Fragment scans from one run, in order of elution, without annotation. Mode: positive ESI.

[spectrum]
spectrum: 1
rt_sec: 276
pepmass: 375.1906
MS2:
126.9939 | 3
138.9948 | 2
149.0707 | 2
150.9961 | 1
153.0128 | 2
154.9925 | 5
179.0309 | 9
180.0336 | 2
194.0560 | 2
195.0634 | 5
211.0600 | 21
212.0640 | 3
287.0973 | 4
302.1205 | 8
303.1246 | 2
315.1302 | 2
319.1248 | 13
320.1285 | 2
343.1628 | 69
344.1657 | 19
345.1622 | 4
358.1868 | 100
359.1901 | 32
360.1877 | 7
375.1898 | 100

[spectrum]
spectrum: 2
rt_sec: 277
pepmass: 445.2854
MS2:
69.0345 | 1
72.0453 | 18
73.0495 | 2
73.9885 | 1
86.0639 | 4
129.0757 | 2
132.0756 | 2
168.1116 | 1
186.1279 | 100
187.1309 | 14
214.1256 | 14
215.1271 | 1
314.1822 | 3
315.1843 | 1
351.1757 | 2
353.1949 | 1
369.1835 | 1
375.1929 | 1

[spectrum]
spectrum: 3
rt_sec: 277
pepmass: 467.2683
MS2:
70.0292 | 3
84.0105 | 1
84.0506 | 2
95.0551 | 2
110.0430 | 5
120.0532 | 1
129.0741 | 2
130.9727 | 2
136.0498 | 2
155.0442 | 5
156.0500 | 1
171.0546 | 1
186.1022 | 1
186.1277 | 1
195.0911 | 1
208.1127 | 1
210.0478 | 1
211.1271 | 1
226.1388 | 1
231.1062 | 2
236.1049 | 2
240.1088 | 1
254.1207 | 32
255.1275 | 4
263.1224 | 1
288.0975 | 1
299.2449 | 17
300.2504 | 1
353.1950 | 5
354.1790 | 100
355.1825 | 28
356.1846 | 2
375.1891 | 3
447.1707 | 1
467.2674 | 63

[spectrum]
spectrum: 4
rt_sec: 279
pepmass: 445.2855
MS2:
72.0457 | 23
86.0259 | 2
86.0633 | 5
110.0409 | 4
115.0557 | 2
116.0413 | 2
120.0522 | 4
129.0754 | 3
130.0705 | 2
130.9757 | 2
132.0732 | 4
133.0786 | 2
136.0497 | 3
149.1079 | 1
171.0517 | 2
186.1282 | 100
187.1305 | 16
189.0675 | 2
211.0439 | 2
214.1242 | 18
247.0769 | 2
267.0807 | 2
287.1410 | 2
314.1855 | 4
325.2679 | 2
353.1850 | 2
369.1850 | 3
370.1889 | 3
371.2032 | 2
399.2746 | 2

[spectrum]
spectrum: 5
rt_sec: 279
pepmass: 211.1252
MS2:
70.0301 | 72
71.0317 | 5
72.0088 | 14
86.0630 | 16
92.9875 | 5
98.0296 | 76
99.0319 | 6
110.0324 | 5
111.9989 | 18
114.0624 | 40
122.9961 | 6
126.0478 | 6
127.0593 | 13
138.1021 | 58
139.1014 | 9
153.0438 | 14
154.0487 | 100
155.0550 | 7
155.1300 | 14
183.1271 | 29
194.1057 | 9
209.1338 | 6
211.1248 | 75

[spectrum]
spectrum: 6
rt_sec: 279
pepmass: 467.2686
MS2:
70.0298 | 4
81.0370 | 4
84.0471 | 3
85.0671 | 3
95.0543 | 10
97.0698 | 4
105.0396 | 3
109.0737 | 9
110.0385 | 4
111.0869 | 3
112.9617 | 2
120.0517 | 4
129.0759 | 5
130.9739 | 7
136.0501 | 3
139.0580 | 2
148.9883 | 6
154.9893 | 4
155.0563 | 4
161.0715 | 2
169.1125 | 4
171.0553 | 3
181.0779 | 3
217.1172 | 4
223.0292 | 4
226.1392 | 5
231.1061 | 3
243.2162 | 7
254.1217 | 15
261.2274 | 4
266.1495 | 4
299.2462 | 100
300.2481 | 6
354.1799 | 37
355.1843 | 14
467.2684 | 17

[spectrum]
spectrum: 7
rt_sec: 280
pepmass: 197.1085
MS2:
70.0294 | 46
72.0467 | 12
95.0184 | 5
98.0293 | 71
98.9447 | 9
100.0450 | 11
111.9977 | 18
124.0840 | 36
125.0860 | 5
126.0495 | 8
137.0433 | 7
141.1138 | 10
149.0331 | 6
152.0809 | 7
153.0424 | 21
153.1149 | 8
154.0490 | 100
155.0545 | 9
169.1114 | 29
180.0788 | 5
195.0943 | 7
197.1079 | 21

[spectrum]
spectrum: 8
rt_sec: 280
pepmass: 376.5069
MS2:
70.0301 | 5
110.0429 | 5
111.0556 | 5
112.9600 | 7
120.0497 | 10
130.9748 | 28
148.9872 | 21
154.9899 | 4
156.0513 | 6
166.9994 | 14
179.0306 | 4
195.0624 | 6
211.0591 | 21
211.1217 | 5
212.0630 | 4
223.0323 | 25
235.1015 | 5
247.1324 | 4
302.1213 | 7
318.2312 | 8
319.1269 | 5
343.1659 | 23
344.1674 | 7
357.2663 | 6
358.1855 | 100
359.1882 | 14
360.1838 | 7

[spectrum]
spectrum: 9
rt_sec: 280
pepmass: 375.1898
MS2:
70.0299 | 10
84.0474 | 6
105.0401 | 7
129.0747 | 10
130.9746 | 45
148.9865 | 34
150.0728 | 6
154.9929 | 7
161.1060 | 6
166.9968 | 12
202.0934 | 6
211.0581 | 19
223.0317 | 30
302.1195 | 12
319.1223 | 14
343.1623 | 47
344.1632 | 18
358.1855 | 100
359.1906 | 23
360.1909 | 11
375.1902 | 77

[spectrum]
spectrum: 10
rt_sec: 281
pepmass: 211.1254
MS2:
70.0296 | 54
71.0319 | 7
72.0090 | 8
86.0640 | 29
91.0230 | 5
98.0290 | 70
98.0714 | 5
99.0310 | 6
103.0241 | 6
107.0548 | 4
113.0434 | 6
114.0632 | 33
126.0507 | 5
127.0580 | 12
130.9743 | 8
138.1008 | 60
139.1049 | 6
140.1166 | 6
153.0419 | 22
154.0481 | 100
155.0584 | 11
155.1290 | 8
165.1131 | 4
166.1007 | 6
183.1281 | 33
211.1249 | 69

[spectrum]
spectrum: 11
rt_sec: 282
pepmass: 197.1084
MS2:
70.0297 | 54
72.0452 | 14
77.0037 | 8
91.0225 | 15
95.0186 | 7
98.0289 | 92
98.9456 | 9
99.0291 | 5
105.0050 | 18
111.9977 | 5
119.0232 | 16
124.0848 | 46
139.0587 | 5
141.1145 | 12
153.0409 | 10
154.0497 | 100
169.1109 | 31
170.1147 | 7
197.1089 | 31

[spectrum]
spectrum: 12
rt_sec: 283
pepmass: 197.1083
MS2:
70.0300 | 32
72.0448 | 14
77.0043 | 31
91.0215 | 55
92.9871 | 6
95.0166 | 9
98.0293 | 67
98.9429 | 7
100.0432 | 10
105.0042 | 80
106.0069 | 7
111.9998 | 7
119.0203 | 57
124.0843 | 60
141.1147 | 16
152.0789 | 10
153.0409 | 20
153.1164 | 5
154.0484 | 100
169.1111 | 26
180.0788 | 6
195.0927 | 16
197.1089 | 27

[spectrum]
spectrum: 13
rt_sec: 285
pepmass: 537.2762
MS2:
70.0300 | 7
84.0462 | 3
86.0621 | 3
110.0415 | 3
116.0439 | 2
120.0539 | 4
123.0175 | 3
129.0767 | 10
136.0508 | 4
148.9898 | 3
155.0587 | 3
166.0615 | 3
169.1105 | 7
189.0671 | 2
209.0745 | 2
226.1025 | 3
226.1377 | 6
240.1180 | 5
263.1232 | 12
264.1260 | 4
326.1570 | 3
369.1348 | 3
405.1591 | 4
406.1492 | 3
423.1667 | 3
443.1736 | 16
459.8878 | 2
461.1829 | 100
462.1844 | 24
463.1810 | 9
464.1895 | 3
465.1783 | 2
479.1957 | 28
480.1981 | 10
481.1923 | 4
535.2824 | 2

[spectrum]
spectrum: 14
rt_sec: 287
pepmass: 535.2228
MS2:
70.0302 | 16
84.0477 | 10
86.0264 | 8
86.0635 | 4
102.0234 | 4
110.0436 | 6
120.0525 | 9
129.0761 | 19
130.9752 | 8
136.0498 | 6
155.0571 | 5
169.1097 | 13
197.1087 | 6
217.1180 | 12
223.0291 | 4
226.1388 | 7
240.1224 | 4
263.1231 | 20
369.1310 | 6
371.1974 | 4
387.1428 | 9
388.1443 | 5
405.1527 | 23
406.1585 | 5
423.1671 | 15
443.1731 | 24
444.1718 | 6
445.1748 | 4
461.1833 | 100
462.1877 | 23
463.1867 | 9
479.1924 | 29
480.1958 | 9
503.2673 | 4
532.3696 | 6
533.3743 | 12

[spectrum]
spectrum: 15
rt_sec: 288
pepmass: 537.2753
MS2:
70.0298 | 17
84.0485 | 9
86.0630 | 11
102.0255 | 5
120.0519 | 12
121.0593 | 6
129.0744 | 16
130.9748 | 7
136.0503 | 6
148.9886 | 9
169.1107 | 18
181.0758 | 9
181.1118 | 9
217.1167 | 11
226.1380 | 16
241.1005 | 10
245.1126 | 9
254.1329 | 5
263.1251 | 46
264.1307 | 5
313.1749 | 7
326.1593 | 7
405.1613 | 5
423.1768 | 6
443.1712 | 28
444.1710 | 10
445.1796 | 6
461.1832 | 100
462.1865 | 26
463.1826 | 9
479.1931 | 34
480.1972 | 9
486.2434 | 6
534.3323 | 5
534.3828 | 11
535.3143 | 13

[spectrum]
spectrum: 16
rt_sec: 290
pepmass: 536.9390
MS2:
70.0301 | 11
72.0485 | 4
84.0100 | 5
84.0472 | 10
101.0764 | 6
110.0417 | 5
115.0579 | 4
116.0413 | 4
120.0527 | 13
129.0750 | 7
136.0509 | 10
166.0632 | 4
169.1121 | 6
181.0733 | 4
183.1227 | 3
197.1065 | 4
209.0686 | 5
217.1106 | 4
226.1354 | 7
240.1150 | 4
263.1243 | 23
264.1269 | 7
371.1659 | 3
387.1492 | 3
389.1774 | 5
405.1528 | 11
423.1708 | 5
443.1755 | 29
444.1759 | 8
461.1834 | 100
462.1856 | 22
463.1801 | 5
479.1939 | 28
480.2004 | 6
502.2671 | 6
534.3807 | 6

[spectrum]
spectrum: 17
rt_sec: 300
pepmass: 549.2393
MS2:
70.0301 | 9
86.0626 | 5
115.0570 | 5
119.0582 | 4
130.9748 | 8
144.0605 | 4
148.9865 | 5
150.9843 | 6
169.1134 | 5
211.0643 | 4
211.1274 | 7
226.1028 | 5
229.1384 | 10
244.1129 | 6
286.1313 | 5
315.1497 | 4
401.1591 | 5
419.1693 | 19
420.1813 | 5
437.1815 | 12
438.1892 | 6
439.1814 | 5
457.1911 | 23
458.1900 | 11
459.1927 | 5
475.2009 | 100
476.2031 | 24
477.1968 | 5
493.2106 | 25
494.2128 | 14
495.2066 | 5
546.3785 | 5
547.2202 | 8
547.3566 | 27
547.5024 | 5

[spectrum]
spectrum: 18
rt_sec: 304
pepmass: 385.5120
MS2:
110.0415 | 8
130.9730 | 8
133.0363 | 11
148.9872 | 6
269.1480 | 6
269.2334 | 100
270.2362 | 16

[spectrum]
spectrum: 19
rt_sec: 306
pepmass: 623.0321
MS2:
125.9646 | 4
269.9224 | 6
287.9354 | 5
289.9306 | 9
290.9147 | 5
291.9248 | 4
311.9352 | 4
329.9485 | 5
331.9431 | 14
333.9396 | 4
349.9542 | 4
351.9509 | 9
353.9475 | 5
373.9556 | 4
391.9681 | 4
393.9629 | 26
395.9588 | 5
413.9691 | 16
415.9656 | 15
455.9819 | 21
457.9781 | 7
475.9901 | 23
477.9846 | 41
478.9827 | 4
540.0037 | 100
541.0072 | 9
558.0142 | 35
559.0163 | 4
623.0321 | 75

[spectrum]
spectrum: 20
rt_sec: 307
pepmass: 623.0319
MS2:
125.9645 | 4
269.9222 | 5
274.9189 | 4
287.9344 | 5
289.9309 | 9
290.9142 | 5
291.9260 | 5
309.9400 | 4
311.9354 | 4
329.9473 | 5
331.9431 | 16
333.9393 | 4
349.9548 | 4
351.9510 | 10
352.9347 | 4
353.9473 | 5
373.9567 | 5
393.9632 | 26
395.9577 | 5
411.9751 | 3
413.9710 | 15
415.9662 | 14
455.9830 | 22
457.9773 | 6
475.9903 | 24
477.9853 | 39
478.9778 | 4
540.0038 | 100
541.0068 | 9
558.0155 | 33
623.0320 | 75

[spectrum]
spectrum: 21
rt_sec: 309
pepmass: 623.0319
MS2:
125.9644 | 4
269.9229 | 6
287.9338 | 4
289.9308 | 8
290.9134 | 4
291.9248 | 5
311.9355 | 4
329.9482 | 4
331.9438 | 14
333.9401 | 4
351.9507 | 9
353.9457 | 5
373.9546 | 4
393.9630 | 23
395.9573 | 5
413.9703 | 16
415.9665 | 14
455.9831 | 22
457.9793 | 8
475.9888 | 25
477.9857 | 39
478.9852 | 4
540.0032 | 100
541.0056 | 9
558.0142 | 33
623.0313 | 77

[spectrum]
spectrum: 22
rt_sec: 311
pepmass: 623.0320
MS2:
125.9640 | 4
269.9232 | 5
287.9349 | 4
289.9311 | 7
290.9141 | 5
291.9259 | 4
309.9400 | 4
311.9355 | 4
329.9467 | 4
331.9424 | 15
333.9377 | 5
349.9544 | 4
351.9513 | 10
353.9470 | 5
373.9554 | 4
391.9677 | 5
393.9643 | 24
395.9584 | 5
413.9703 | 16
415.9671 | 13
455.9826 | 19
457.9794 | 7
475.9887 | 24
477.9851 | 40
540.0042 | 100
541.0062 | 9
558.0154 | 32
559.0170 | 4
623.0319 | 80

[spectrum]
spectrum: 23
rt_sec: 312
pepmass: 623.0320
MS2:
125.9641 | 4
245.9217 | 4
269.9220 | 6
287.9335 | 4
289.9304 | 9
290.9142 | 5
291.9263 | 5
309.9389 | 4
311.9371 | 4
329.9482 | 4
331.9429 | 14
333.9392 | 5
351.9510 | 11
352.9343 | 3
353.9456 | 5
373.9561 | 4
391.9680 | 4
393.9634 | 24
395.9567 | 5
413.9702 | 16
415.9659 | 14
455.9834 | 21
457.9780 | 8
475.9893 | 23
477.9851 | 39
478.9798 | 4
540.0038 | 100
541.0068 | 11
558.0154 | 33
623.0314 | 73

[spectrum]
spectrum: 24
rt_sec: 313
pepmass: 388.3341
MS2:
70.0296 | 3
84.0469 | 2
85.0646 | 1
88.0442 | 4
93.0376 | 1
114.0625 | 11
130.9740 | 2
132.0753 | 59
133.0783 | 3
148.0723 | 1
148.9865 | 1
150.0894 | 6
159.0699 | 1
223.0385 | 1
283.2499 | 100
284.2525 | 22
285.2563 | 2
388.3345 | 14

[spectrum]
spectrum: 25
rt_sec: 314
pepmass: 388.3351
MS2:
84.0480 | 3
88.0439 | 4
89.0453 | 3
109.0692 | 3
114.0624 | 11
114.9948 | 3
132.0758 | 83
133.0789 | 9
148.9880 | 7
150.0870 | 9
166.9972 | 3
283.2488 | 100
284.2524 | 23
285.0996 | 3
386.1792 | 3
388.3327 | 18

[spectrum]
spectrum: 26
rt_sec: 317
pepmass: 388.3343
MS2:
88.0428 | 4
114.0653 | 8
123.0902 | 2
129.0721 | 3
132.0753 | 66
133.0788 | 7
150.0877 | 3
151.0926 | 3
167.0396 | 3
207.0132 | 3
223.0469 | 12
225.0255 | 21
281.0385 | 3
283.2493 | 100
284.2548 | 21
299.0493 | 6
370.0710 | 3
388.3314 | 11

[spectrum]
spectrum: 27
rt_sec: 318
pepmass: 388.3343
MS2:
70.0288 | 4
86.0271 | 4
114.0640 | 5
132.0749 | 53
133.0784 | 4
147.0946 | 5
167.0336 | 5
171.0066 | 4
207.0125 | 25
208.0139 | 6
223.0446 | 35
224.0468 | 7
225.0258 | 100
226.0260 | 7
227.0187 | 6
281.0366 | 13
283.0173 | 8
283.2487 | 74
284.2541 | 21
299.0491 | 38
300.0438 | 4
301.0473 | 4
388.3387 | 12

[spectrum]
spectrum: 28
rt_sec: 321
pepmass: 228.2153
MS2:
69.0328 | 3
74.0250 | 4
88.0425 | 14
102.0605 | 20
116.0783 | 4
125.0430 | 4
144.1139 | 3
148.0578 | 3
181.0736 | 4
228.2148 | 100

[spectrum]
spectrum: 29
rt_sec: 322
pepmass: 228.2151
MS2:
74.0245 | 7
88.0426 | 20
102.0605 | 13
121.0748 | 5
125.0422 | 4
158.1296 | 5
228.2148 | 100

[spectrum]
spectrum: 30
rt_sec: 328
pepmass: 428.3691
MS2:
83.0530 | 5
84.0481 | 5
109.0722 | 4
121.0724 | 6
148.9888 | 6
197.1077 | 5
309.2663 | 100
310.2721 | 33
428.3663 | 12

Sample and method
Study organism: Skin microbe isolates
Mass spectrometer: impact HD
Setting: human skin isolate
Material: culture extract of skin isolate
Extract: SPE HLB, 100% MeOH elution
Medium: TSB
Project: Human Skin Microbiome Isolates
MassIVE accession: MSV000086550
